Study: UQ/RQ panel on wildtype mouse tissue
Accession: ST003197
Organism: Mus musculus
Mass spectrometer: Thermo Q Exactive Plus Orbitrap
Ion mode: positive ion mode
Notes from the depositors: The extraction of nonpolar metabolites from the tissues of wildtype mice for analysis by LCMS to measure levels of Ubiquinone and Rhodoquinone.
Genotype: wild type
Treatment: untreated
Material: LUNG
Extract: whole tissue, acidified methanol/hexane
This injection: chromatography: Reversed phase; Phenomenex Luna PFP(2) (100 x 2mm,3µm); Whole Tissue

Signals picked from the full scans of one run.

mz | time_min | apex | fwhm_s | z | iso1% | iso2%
844.703 | 9.31 | 2.3e4 | 3 | - | - | -
609.356 | 9.31 | 2.3e4 | 6 | - | - | -
662.449 | 9.31 | 2.3e4 | 3 | - | - | -
624.581 | 9.31 | 2.3e4 | 9 | - | - | -
899.722 | 9.32 | 5.6e4 | 3 | - | - | -
665.460 | 9.32 | 5.6e4 | 25 | - | - | -
605.410 | 9.32 | 4.7e4 | 25 | - | - | -
714.446 | 9.32 | 4.2e4 | 85 | - | - | -
859.673 | 9.32 | 4.2e4 | 3 | - | - | -
803.607 | 9.32 | 4.0e4 | 17 | - | - | -
677.476 | 9.32 | 3.9e4 | 20 | - | - | -
833.563 | 9.32 | 3.7e4 | 7 | - | - | -
602.594 | 9.32 | 3.5e4 | 1 | - | - | -
707.476 | 9.32 | 3.1e4 | 15 | - | - | -
888.732 | 9.32 | 2.7e4 | 3 | - | - | -
777.577 | 9.32 | 2.6e4 | 7 | - | - | -
749.532 | 9.32 | 2.6e4 | 11 | - | - | -
702.534 | 9.32 | 2.3e4 | 3 | - | - | -
903.639 | 9.32 | 2.7e4 | 1 | - | - | -
796.640 | 9.32 | 2.5e4 | 3 | - | - | -
657.511 | 9.32 | 2.4e4 | 10 | - | - | -
889.671 | 9.33 | 6.2e4 | 3 | - | - | -
757.567 | 9.33 | 4.3e4 | 1 | - | - | -
810.590 | 9.33 | 4.0e4 | 5 | - | - | -
890.644 | 9.33 | 3.2e4 | 5 | - | - | -
833.435 | 9.33 | 3.1e4 | 1 | - | - | -
831.638 | 9.33 | 2.3e4 | 2 | - | - | -
830.643 | 9.33 | 2.3e4 | 5 | - | - | -
701.398 | 9.33 | 3.7e4 | 12 | - | - | -
954.720 | 9.33 | 2.6e4 | 2 | - | - | -
947.747 | 9.34 | 3.4e4 | 2 | - | - | -
900.690 | 9.34 | 2.4e4 | 1 | - | - | -
757.586 | 9.34 | 4.1e4 | 1 | - | - | -
733.556 | 9.34 | 2.6e4 | 21 | - | - | -
621.437 | 9.34 | 5.7e4 | 1 | - | - | -
774.434 | 9.34 | 5.6e4 | 7 | - | - | -
748.533 | 9.34 | 3.5e4 | 14 | - | - | -
834.584 | 9.34 | 2.8e4 | 2 | - | - | -
838.621 | 9.34 | 2.7e4 | 3 | - | - | -
971.750 | 9.34 | 2.6e4 | 3 | - | - | -
821.589 | 9.34 | 2.6e4 | 4 | - | - | -
621.443 | 9.36 | 4.8e4 | 2 | - | - | -
929.688 | 9.36 | 4.1e4 | 3 | - | - | -
735.567 | 9.36 | 3.1e4 | 2 | - | - | -
890.656 | 9.36 | 2.8e4 | 2 | - | - | -
829.628 | 9.36 | 2.8e4 | 2 | - | - | -
679.476 | 9.36 | 2.7e4 | 1 | - | - | -
755.545 | 9.36 | 2.4e4 | 2 | - | - | -
621.432 | 9.36 | 4.9e4 | 3 | - | - | -
967.654 | 9.36 | 3.8e4 | 3 | - | - | -
839.650 | 9.36 | 3.7e4 | 2 | - | - | -
602.599 | 9.36 | 3.4e4 | 23 | - | - | -
847.630 | 9.36 | 3.2e4 | 5 | - | - | -
995.686 | 9.36 | 2.4e4 | 3 | - | - | -
775.446 | 9.36 | 2.3e4 | 3 | - | - | -
661.449 | 9.36 | 2.6e4 | 5 | - | - | -
830.630 | 9.36 | 2.6e4 | 2 | - | - | -
798.666 | 9.37 | 2.3e4 | 2 | - | - | -
949.676 | 9.37 | 3.9e4 | 2 | - | - | -
853.592 | 9.37 | 2.4e4 | 2 | - | - | -
797.549 | 9.37 | 2.4e4 | 3 | - | - | -
968.662 | 9.37 | 2.3e4 | 2 | - | - | -
748.542 | 9.37 | 2.3e4 | 1 | - | - | -
785.570 | 9.38 | 3.6e4 | 1 | - | - | -
618.624 | 9.38 | 2.4e4 | 1 | - | - | -
797.636 | 9.38 | 2.3e4 | 1 | - | - | -
929.705 | 9.39 | 3.7e4 | 2 | - | - | -
701.412 | 9.39 | 3.2e4 | 1 | - | - | -
757.587 | 9.39 | 3.8e4 | 4 | - | - | -
949.654 | 9.39 | 4.0e4 | 1 | - | - | -
693.468 | 9.39 | 2.8e4 | 1 | - | - | -
900.669 | 9.39 | 2.7e4 | 3 | - | - | -
965.693 | 9.39 | 2.3e4 | 2 | - | - | -
679.469 | 9.40 | 3.4e4 | 2 | - | - | -
942.735 | 9.40 | 2.9e4 | 1 | - | - | -
774.573 | 9.40 | 2.5e4 | 1 | - | - | -
967.654 | 9.41 | 4.1e4 | 2 | - | - | -
872.759 | 9.41 | 3.3e4 | 1 | - | - | -
645.447 | 9.41 | 2.9e4 | 4 | - | - | -
930.714 | 9.41 | 2.7e4 | 3 | - | - | -
783.572 | 9.41 | 2.5e4 | 2 | - | - | -
839.665 | 9.41 | 3.5e4 | 3 | - | - | -
950.678 | 9.41 | 3.2e4 | 1 | - | - | -
809.548 | 9.41 | 2.3e4 | 5 | - | - | -
924.775 | 9.42 | 6.8e4 | 6 | - | - | -
901.691 | 9.42 | 3.9e4 | 11 | 1 | 79 | -
840.680 | 9.42 | 3.8e4 | 4 | - | - | -
969.728 | 9.42 | 3.3e4 | 1 | - | - | -
829.620 | 9.42 | 3.2e4 | 3 | - | - | -
618.618 | 9.42 | 2.9e4 | 4 | - | - | -
954.734 | 9.42 | 2.4e4 | 2 | - | - | -
631.642 | 9.42 | 6.4e4 | 2 | - | - | -
839.651 | 9.42 | 4.4e4 | 2 | - | - | -
963.718 | 9.42 | 3.0e4 | 3 | - | - | -
797.565 | 9.42 | 2.8e4 | 2 | - | - | -
753.501 | 9.42 | 2.6e4 | 5 | - | - | -
657.512 | 9.42 | 2.4e4 | 17 | - | - | -
755.556 | 9.42 | 2.3e4 | 7 | - | - | -
616.625 | 9.43 | 4.2e4 | 3 | - | - | -
977.703 | 9.43 | 2.4e4 | 6 | - | - | -
825.580 | 9.43 | 2.3e4 | 3 | - | - | -
827.596 | 9.43 | 3.2e4 | 1 | - | - | -
961.719 | 9.43 | 3.1e4 | 8 | - | - | -
775.431 | 9.43 | 2.5e4 | 2 | - | - | -
853.592 | 9.43 | 2.3e4 | 3 | - | - | -
929.695 | 9.44 | 5.0e4 | 5 | - | - | -
701.398 | 9.44 | 4.7e4 | 6 | - | - | -
757.587 | 9.44 | 4.0e4 | 6 | - | - | -
837.584 | 9.44 | 3.8e4 | 9 | - | - | -
699.397 | 9.44 | 3.6e4 | 24 | - | - | -
930.714 | 9.44 | 3.1e4 | 2 | - | - | -
675.503 | 9.44 | 3.0e4 | 3 | - | - | -
679.473 | 9.44 | 2.9e4 | 1 | - | - | -
797.546 | 9.44 | 2.5e4 | 3 | - | - | -
661.445 | 9.44 | 2.4e4 | 4 | 1 | 61 | -
633.446 | 9.44 | 2.4e4 | 4 | - | - | -
841.687 | 9.44 | 6.7e4 | 67 | - | - | -
774.448 | 9.44 | 6.3e4 | 5 | - | - | -
621.441 | 9.44 | 5.6e4 | 3 | - | - | -
619.433 | 9.44 | 4.7e4 | 22 | - | - | -
645.450 | 9.44 | 3.3e4 | 7 | - | - | -
812.624 | 9.44 | 2.6e4 | 11 | - | - | -
971.749 | 9.44 | 2.6e4 | 5 | 1 | 76 | -
745.528 | 9.44 | 2.5e4 | 7 | - | - | -
753.488 | 9.44 | 2.3e4 | 4 | - | - | -
855.644 | 9.44 | 5.8e4 | 18 | 1 | 68 | -
866.700 | 9.44 | 5.7e4 | 35 | - | - | -
773.559 | 9.44 | 5.4e4 | 30 | - | - | -
799.571 | 9.44 | 5.3e4 | 9 | 1 | 53 | -
949.667 | 9.44 | 5.1e4 | 12 | 1 | 70 | -
967.661 | 9.44 | 4.9e4 | 3 | 1 | 58 | -
926.704 | 9.44 | 4.7e4 | 3 | - | - | -
787.591 | 9.44 | 4.6e4 | 67 | 1 | 70 | -
785.579 | 9.44 | 4.3e4 | 5 | - | - | -
916.697 | 9.44 | 4.1e4 | 36 | - | - | -
906.644 | 9.44 | 4.0e4 | 2 | - | - | -
673.488 | 9.44 | 3.9e4 | 17 | - | - | -
693.463 | 9.44 | 3.9e4 | 19 | - | - | -
827.607 | 9.44 | 3.8e4 | 1 | - | - | -
955.726 | 9.44 | 3.5e4 | 10 | - | - | -
901.682 | 9.44 | 3.4e4 | 1 | - | - | -
959.713 | 9.44 | 3.4e4 | 41 | 1 | 59 | -
833.431 | 9.44 | 3.1e4 | 1 | - | - | -
847.631 | 9.44 | 3.1e4 | 17 | - | - | -
963.731 | 9.44 | 3.1e4 | 4 | 1 | 71 | -
954.722 | 9.44 | 2.9e4 | 7 | - | - | -
900.673 | 9.44 | 2.9e4 | 1 | - | - | -
748.534 | 9.44 | 2.9e4 | 15 | - | - | -
890.652 | 9.44 | 2.9e4 | 3 | - | - | -
862.618 | 9.44 | 2.9e4 | 5 | - | - | -
707.469 | 9.44 | 2.8e4 | 3 | - | - | -
648.475 | 9.44 | 2.6e4 | 19 | - | - | -
755.561 | 9.44 | 2.5e4 | 2 | - | - | -
723.499 | 9.44 | 2.4e4 | 6 | - | - | -
777.579 | 9.44 | 2.3e4 | 6 | - | - | -
995.674 | 9.44 | 2.3e4 | 4 | - | - | -
941.728 | 9.44 | 6.7e4 | 24 | 1 | 52 | -
814.643 | 9.44 | 4.7e4 | 3 | 1 | 55 | -
952.696 | 9.44 | 4.4e4 | 23 | - | - | -
872.743 | 9.44 | 4.1e4 | 12 | - | - | -
792.548 | 9.44 | 4.1e4 | 19 | - | - | -
864.621 | 9.44 | 3.8e4 | 17 | - | - | -
859.673 | 9.44 | 3.5e4 | 8 | - | - | -
829.624 | 9.44 | 3.2e4 | 4 | - | - | -
957.711 | 9.44 | 3.1e4 | 4 | - | - | -
903.620 | 9.44 | 2.9e4 | 1 | - | - | -
818.605 | 9.44 | 2.7e4 | 8 | - | - | -
784.588 | 9.44 | 2.7e4 | 2 | - | - | -
825.571 | 9.44 | 2.6e4 | 1 | - | - | -
831.646 | 9.44 | 2.4e4 | 2 | - | - | -
796.642 | 9.44 | 2.3e4 | 4 | - | - | -
634.644 | 9.44 | 2.3e4 | 12 | - | - | -
888.723 | 9.45 | 3.0e4 | 2 | - | - | -
783.574 | 9.45 | 3.0e4 | 2 | - | - | -
743.437 | 9.45 | 2.7e4 | 9 | 1 | 34 | -
889.665 | 9.45 | 6.0e4 | 4 | - | - | -
810.589 | 9.45 | 4.2e4 | 3 | - | - | -
899.724 | 9.45 | 5.6e4 | 5 | - | - | -
859.702 | 9.45 | 4.0e4 | 8 | - | - | -
675.503 | 9.45 | 3.7e4 | 2 | - | - | -
843.683 | 9.45 | 3.5e4 | 4 | - | - | -
638.612 | 9.45 | 2.8e4 | 15 | - | - | -
770.631 | 9.45 | 2.6e4 | 2 | - | - | -
900.664 | 9.45 | 2.4e4 | 2 | - | - | -
810.593 | 9.46 | 4.2e4 | 13 | - | - | -
833.563 | 9.46 | 3.0e4 | 9 | - | - | -
957.702 | 9.46 | 2.6e4 | 1 | - | - | -
774.434 | 9.47 | 5.4e4 | 2 | 1 | 45 | -
902.695 | 9.47 | 2.4e4 | 1 | - | - | -
862.628 | 9.47 | 2.4e4 | 2 | - | - | -
849.606 | 9.47 | 2.3e4 | 1 | - | - | -
785.584 | 9.49 | 3.7e4 | 4 | - | - | -
930.703 | 9.49 | 2.4e4 | 2 | - | - | -
749.541 | 9.49 | 2.3e4 | 2 | - | - | -
621.429 | 9.50 | 4.9e4 | 3 | 1 | 37 | -
926.701 | 9.50 | 4.7e4 | 9 | - | - | -
649.443 | 9.50 | 4.6e4 | 15 | - | - | -
814.650 | 9.50 | 4.2e4 | 9 | - | - | -
786.599 | 9.50 | 3.4e4 | 7 | - | - | -
830.645 | 9.50 | 2.6e4 | 8 | - | - | -
825.573 | 9.50 | 2.3e4 | 1 | - | - | -
631.641 | 9.50 | 6.3e4 | 3 | - | - | -
840.682 | 9.50 | 4.1e4 | 13 | - | - | -
947.730 | 9.50 | 3.5e4 | 4 | - | - | -
969.728 | 9.50 | 3.4e4 | 2 | - | - | -
707.473 | 9.50 | 2.6e4 | 4 | - | - | -
833.432 | 9.51 | 2.8e4 | 3 | - | - | -
889.663 | 9.51 | 6.2e4 | 2 | - | - | -
631.624 | 9.51 | 6.0e4 | 1 | - | - | -
929.704 | 9.51 | 4.9e4 | 2 | - | - | -
839.662 | 9.51 | 4.2e4 | 6 | - | - | -
916.689 | 9.51 | 3.6e4 | 2 | - | - | -
950.672 | 9.51 | 3.6e4 | 2 | - | - | -
829.623 | 9.51 | 3.5e4 | 7 | - | - | -
827.604 | 9.51 | 3.5e4 | 3 | - | - | -
954.733 | 9.51 | 3.3e4 | 1 | - | - | -
797.562 | 9.51 | 3.0e4 | 1 | - | - | -
683.380 | 9.51 | 3.0e4 | 6 | - | - | -
968.665 | 9.51 | 2.6e4 | 1 | - | - | -
973.748 | 9.51 | 2.4e4 | 2 | - | - | -
796.664 | 9.51 | 2.4e4 | 1 | - | - | -
900.684 | 9.51 | 2.3e4 | 1 | - | - | -
775.428 | 9.51 | 2.3e4 | 1 | - | - | -
952.697 | 9.51 | 3.9e4 | 4 | - | - | -
814.661 | 9.52 | 2.7e4 | 1 | - | - | -
783.570 | 9.52 | 2.3e4 | 1 | - | - | -
671.467 | 9.53 | 3.4e4 | 18 | - | - | -
890.648 | 9.53 | 3.1e4 | 14 | - | - | -
683.377 | 9.53 | 3.0e4 | 1 | - | - | -
969.720 | 9.53 | 2.9e4 | 1 | - | - | -
995.673 | 9.53 | 2.7e4 | 2 | - | - | -
830.636 | 9.53 | 2.5e4 | 1 | - | - | -
853.596 | 9.53 | 2.5e4 | 4 | - | - | -
723.505 | 9.53 | 2.3e4 | 5 | - | - | -
849.603 | 9.53 | 2.3e4 | 1 | - | - | -
954.721 | 9.53 | 2.3e4 | 1 | - | - | -
809.563 | 9.54 | 2.5e4 | 2 | - | - | -
903.623 | 9.54 | 2.3e4 | 1 | - | - | -
900.682 | 9.54 | 2.5e4 | 2 | - | - | -
956.739 | 9.54 | 2.3e4 | 2 | - | - | -
977.699 | 9.54 | 2.3e4 | 3 | - | - | -
954.735 | 9.55 | 2.6e4 | 2 | - | - | -
825.593 | 9.55 | 2.4e4 | 2 | 1 | 57 | -
924.779 | 9.55 | 6.2e4 | 3 | - | - | -
621.443 | 9.55 | 5.4e4 | 3 | - | - | -
899.720 | 9.55 | 4.7e4 | 3 | - | - | -
950.665 | 9.55 | 3.5e4 | 3 | - | - | -
743.417 | 9.55 | 2.9e4 | 4 | - | - | -
965.726 | 9.55 | 2.6e4 | 2 | - | - | -
930.708 | 9.55 | 2.4e4 | 5 | - | - | -
621.433 | 9.56 | 5.5e4 | 3 | - | - | -
928.714 | 9.56 | 4.8e4 | 9 | - | - | -
731.542 | 9.56 | 4.4e4 | 9 | - | - | -
813.611 | 9.56 | 4.2e4 | 1 | - | - | -
701.398 | 9.56 | 4.0e4 | 7 | - | - | -
837.588 | 9.56 | 3.6e4 | 8 | - | - | -
645.448 | 9.56 | 3.6e4 | 10 | - | - | -
616.625 | 9.56 | 3.6e4 | 2 | - | - | -
714.446 | 9.56 | 3.5e4 | 10 | - | - | -
942.726 | 9.56 | 3.4e4 | 7 | - | - | -
679.466 | 9.56 | 3.3e4 | 8 | - | - | -
903.638 | 9.56 | 3.2e4 | 3 | - | - | -
969.735 | 9.56 | 3.2e4 | 2 | - | - | -
751.505 | 9.56 | 3.2e4 | 4 | - | - | -
961.717 | 9.56 | 3.0e4 | 3 | - | - | -
827.607 | 9.56 | 3.0e4 | 8 | - | - | -
793.554 | 9.56 | 2.9e4 | 4 | - | - | -
683.380 | 9.56 | 2.8e4 | 9 | - | - | -
963.731 | 9.56 | 2.8e4 | 5 | 1 | 62 | -
797.563 | 9.56 | 2.5e4 | 1 | - | - | -
800.579 | 9.56 | 2.5e4 | 2 | - | - | -
853.597 | 9.56 | 2.4e4 | 1 | - | - | -
848.639 | 9.56 | 2.3e4 | 4 | - | - | -
743.437 | 9.56 | 2.3e4 | 7 | 1 | 52 | -
952.696 | 9.57 | 3.2e4 | 2 | - | - | -
635.418 | 9.57 | 2.6e4 | 5 | - | - | -
775.430 | 9.57 | 2.5e4 | 5 | - | - | -
953.717 | 9.57 | 4.1e4 | 3 | - | - | -
675.491 | 9.57 | 2.9e4 | 4 | - | - | -
955.729 | 9.58 | 3.0e4 | 8 | 1 | 65 | -
961.730 | 9.58 | 2.6e4 | 2 | - | - | -
847.623 | 9.58 | 2.5e4 | 2 | - | - | -
727.410 | 9.58 | 2.3e4 | 4 | - | - | -
674.494 | 9.58 | 2.3e4 | 7 | - | - | -
856.652 | 9.58 | 3.6e4 | 6 | - | - | -
803.608 | 9.58 | 3.4e4 | 8 | - | - | -
618.619 | 9.58 | 2.9e4 | 13 | - | - | -
957.712 | 9.58 | 2.6e4 | 10 | - | - | -
796.643 | 9.58 | 2.5e4 | 7 | 1 | 65 | -
743.417 | 9.58 | 2.4e4 | 2 | - | - | -
707.478 | 9.58 | 2.4e4 | 5 | - | - | -
631.642 | 9.58 | 5.6e4 | 1 | - | - | -
889.668 | 9.58 | 5.4e4 | 10 | - | - | -
813.612 | 9.58 | 3.8e4 | 3 | - | - | -
845.620 | 9.58 | 3.0e4 | 8 | - | - | -
846.622 | 9.58 | 2.7e4 | 14 | - | - | -
969.711 | 9.58 | 2.5e4 | 1 | - | - | -
859.675 | 9.58 | 2.4e4 | 1 | - | - | -
888.758 | 9.58 | 2.4e4 | 1 | - | - | -
831.633 | 9.58 | 2.4e4 | 5 | - | - | -
621.443 | 9.59 | 4.9e4 | 9 | - | - | -
899.724 | 9.59 | 4.5e4 | 1 | - | - | -
839.663 | 9.59 | 3.8e4 | 2 | - | - | -
784.588 | 9.59 | 2.7e4 | 4 | - | - | -
849.592 | 9.59 | 2.4e4 | 2 | - | - | -
782.567 | 9.60 | 2.5e4 | 4 | - | - | -
681.498 | 9.60 | 2.4e4 | 23 | - | - | -
688.523 | 9.60 | 2.3e4 | 15 | - | - | -
953.712 | 9.61 | 5.2e4 | 2 | - | - | -
843.683 | 9.61 | 4.6e4 | 11 | 1 | 39 | -
967.653 | 9.61 | 4.5e4 | 7 | - | - | -
647.462 | 9.61 | 4.5e4 | 2 | - | - | -
673.490 | 9.61 | 3.7e4 | 7 | - | - | -
842.693 | 9.61 | 3.6e4 | 1 | - | - | -
969.723 | 9.61 | 3.6e4 | 1 | 1 | 55 | -
872.751 | 9.61 | 3.5e4 | 3 | - | - | -
675.503 | 9.61 | 2.9e4 | 2 | - | - | -
930.716 | 9.61 | 2.8e4 | 2 | - | - | -
833.423 | 9.61 | 2.8e4 | 5 | - | - | -
775.448 | 9.61 | 2.5e4 | 4 | - | - | -
825.587 | 9.61 | 2.4e4 | 2 | - | - | -
638.611 | 9.61 | 2.4e4 | 5 | - | - | -
924.745 | 9.61 | 5.8e4 | 1 | - | - | -
753.501 | 9.62 | 2.5e4 | 5 | - | - | -
899.729 | 9.63 | 5.2e4 | 1 | - | - | -
839.651 | 9.63 | 3.7e4 | 3 | - | - | -
673.485 | 9.63 | 3.3e4 | 7 | - | - | -
859.676 | 9.63 | 2.5e4 | 2 | - | - | -
924.776 | 9.63 | 6.4e4 | 2 | - | - | -
865.684 | 9.63 | 6.3e4 | 5 | - | - | -
925.719 | 9.63 | 5.8e4 | 1 | - | - | -
951.679 | 9.63 | 4.9e4 | 1 | - | - | -
888.741 | 9.63 | 2.4e4 | 2 | - | - | -
647.473 | 9.63 | 4.3e4 | 5 | - | - | -
926.699 | 9.63 | 4.3e4 | 4 | - | - | -
949.674 | 9.63 | 4.1e4 | 6 | - | - | -
639.335 | 9.63 | 3.7e4 | 5 | - | - | -
901.687 | 9.63 | 3.5e4 | 10 | - | - | -
872.741 | 9.63 | 3.3e4 | 5 | - | - | -
793.553 | 9.63 | 2.9e4 | 4 | - | - | -
971.745 | 9.63 | 2.7e4 | 9 | - | - | -
969.737 | 9.63 | 2.7e4 | 1 | - | - | -
963.731 | 9.63 | 2.7e4 | 3 | - | - | -
635.415 | 9.63 | 2.6e4 | 2 | - | - | -
783.567 | 9.63 | 2.6e4 | 2 | - | - | -
812.616 | 9.63 | 2.6e4 | 1 | - | - | -
815.640 | 9.63 | 2.5e4 | 8 | - | - | -
952.694 | 9.64 | 3.7e4 | 6 | - | - | -
677.479 | 9.64 | 3.5e4 | 3 | - | - | -
784.586 | 9.64 | 2.6e4 | 3 | - | - | -
748.533 | 9.64 | 2.5e4 | 3 | - | - | -
853.591 | 9.64 | 2.4e4 | 4 | - | - | -
862.618 | 9.64 | 2.4e4 | 4 | - | - | -
817.473 | 9.64 | 6.7e4 | 2 | - | - | -
953.720 | 9.64 | 3.8e4 | 5 | 1 | 72 | -
880.604 | 9.64 | 3.6e4 | 3 | - | - | -
809.560 | 9.64 | 2.4e4 | 5 | - | - | -
949.661 | 9.64 | 3.5e4 | 1 | - | - | -
814.656 | 9.64 | 3.2e4 | 2 | - | - | -
829.629 | 9.64 | 2.8e4 | 3 | 1 | 76 | -
788.601 | 9.64 | 2.7e4 | 3 | - | - | -
751.499 | 9.64 | 2.3e4 | 3 | - | - | -
929.689 | 9.64 | 4.1e4 | 4 | 1 | 58 | -
856.649 | 9.64 | 3.4e4 | 3 | - | - | -
774.435 | 9.65 | 5.2e4 | 3 | 1 | 43 | -
842.696 | 9.65 | 3.8e4 | 6 | - | - | -
926.714 | 9.65 | 3.8e4 | 2 | - | - | -
814.647 | 9.65 | 3.1e4 | 5 | - | - | -
880.594 | 9.65 | 2.9e4 | 1 | - | - | -
942.725 | 9.65 | 2.7e4 | 1 | - | - | -
924.778 | 9.66 | 5.4e4 | 3 | - | - | -
774.447 | 9.66 | 5.4e4 | 2 | - | - | -
951.680 | 9.66 | 4.7e4 | 2 | - | - | -
943.714 | 9.66 | 4.5e4 | 1 | - | - | -
859.671 | 9.66 | 2.6e4 | 3 | - | - | -
829.617 | 9.66 | 2.4e4 | 2 | - | - | -
930.710 | 9.66 | 2.4e4 | 3 | - | - | -
743.416 | 9.66 | 2.3e4 | 4 | - | - | -
859.705 | 9.67 | 2.6e4 | 1 | - | - | -
954.743 | 9.67 | 2.5e4 | 1 | - | - | -
888.763 | 9.67 | 2.3e4 | 1 | - | - | -
925.714 | 9.68 | 6.2e4 | 2 | - | - | -
927.713 | 9.68 | 5.5e4 | 2 | - | - | -
813.621 | 9.68 | 3.8e4 | 5 | - | - | -
839.651 | 9.68 | 3.8e4 | 1 | - | - | -
837.596 | 9.68 | 3.3e4 | 2 | - | - | -
901.703 | 9.68 | 3.2e4 | 1 | - | - | -
675.510 | 9.68 | 2.9e4 | 2 | - | - | -
942.721 | 9.68 | 2.8e4 | 1 | - | - | -
721.489 | 9.68 | 2.6e4 | 9 | - | - | -
950.666 | 9.68 | 2.6e4 | 2 | - | - | -
969.737 | 9.68 | 2.3e4 | 2 | - | - | -
647.462 | 9.68 | 3.8e4 | 2 | 1 | 52 | -
916.690 | 9.68 | 3.1e4 | 3 | - | - | -
635.418 | 9.68 | 2.5e4 | 2 | - | - | -
951.690 | 9.68 | 5.4e4 | 2 | - | - | -
665.459 | 9.68 | 5.1e4 | 4 | - | - | -
709.501 | 9.68 | 3.9e4 | 3 | - | - | -
701.399 | 9.68 | 3.3e4 | 5 | - | - | -
677.473 | 9.68 | 3.3e4 | 3 | - | - | -
